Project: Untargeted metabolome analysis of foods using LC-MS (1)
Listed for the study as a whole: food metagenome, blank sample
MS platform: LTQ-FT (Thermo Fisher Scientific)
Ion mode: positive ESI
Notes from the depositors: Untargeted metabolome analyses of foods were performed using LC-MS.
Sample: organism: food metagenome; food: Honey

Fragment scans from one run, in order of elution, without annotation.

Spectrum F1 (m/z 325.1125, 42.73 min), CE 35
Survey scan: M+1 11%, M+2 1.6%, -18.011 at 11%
162.137:3 162.994:6 223.062:5 247.154:3 253.055:11 268.170:62 269.100:53 271.064:12 279.092:3 287.729:7 288.904:100 307.158:16

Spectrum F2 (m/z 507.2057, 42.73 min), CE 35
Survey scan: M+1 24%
165.152:2 182.827:7 291.076:6 292.826:3 309.164:92 327.252:8 345.042:56 380.226:2 387.138:3 428.104:4 434.860:2 442.077:4 453.180:12 471.151:22 488.517:12 489.297:100 497.915:3 498.861:4

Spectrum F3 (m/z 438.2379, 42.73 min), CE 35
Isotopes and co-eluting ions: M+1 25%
146.941:14 204.054:100 205.141:2 218.080:7 274.302:7 275.306:11 292.300:43 293.167:2 317.375:3 318.327:3 420.333:16 421.315:38

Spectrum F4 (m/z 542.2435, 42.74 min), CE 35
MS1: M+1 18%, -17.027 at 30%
252.068:5 287.131:4 288.126:4 331.405:5 361.690:5 377.391:4 380.164:13 391.246:5 413.400:5 434.356:11 440.390:5 457.378:7 470.991:7 472.170:6 474.894:7 498.451:8 506.932:100 510.914:16 523.194:4 524.255:67 524.996:4 534.013:4

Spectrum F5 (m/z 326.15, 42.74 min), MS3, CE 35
280.055:34 282.272:55 298.290:2 308.134:100

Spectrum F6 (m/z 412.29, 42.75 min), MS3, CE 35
189.955:11 205.237:4 253.090:7 270.043:17 286.351:27 288.080:7 306.113:9 308.212:10 309.135:6 310.235:26 325.276:26 338.271:24 348.267:7 350.038:21 352.219:100 354.557:3 356.534:4 366.276:22 370.401:53 384.084:23 394.255:95 395.064:4

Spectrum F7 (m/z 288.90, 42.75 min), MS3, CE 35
144.894:34 151.219:22 162.838:12 181.051:13 198.847:36 211.054:58 225.009:73 233.152:26 234.986:25 241.953:43 243.274:26 245.133:28 253.230:100 258.953:13 261.004:38 271.070:50

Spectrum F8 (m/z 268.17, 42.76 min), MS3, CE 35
212.125:100 233.003:7 252.127:8

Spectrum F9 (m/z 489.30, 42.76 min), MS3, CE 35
165.192:2 183.137:3 279.252:2 290.930:3 308.992:12 327.149:15 328.246:7 344.187:8 345.176:19 385.455:4 387.443:5 399.338:5 407.070:3 423.320:2 427.320:5 435.369:3 436.156:5 441.223:7 453.275:21 454.504:3 471.247:100 472.313:13

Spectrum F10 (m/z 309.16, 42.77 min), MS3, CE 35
94.900:16 105.053:13 121.269:8 122.771:18 134.701:8 147.011:14 149.091:21 159.067:6 160.944:12 162.992:9 164.929:18 178.929:10 187.153:49 188.955:13 209.577:7 213.261:10 215.100:55 217.159:16 233.284:17 245.081:10 273.434:9 291.140:100

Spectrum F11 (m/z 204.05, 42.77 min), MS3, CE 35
146.957:100

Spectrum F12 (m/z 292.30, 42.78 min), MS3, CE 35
146.865:3 204.120:18 218.174:21 220.992:18 274.200:6 275.183:100
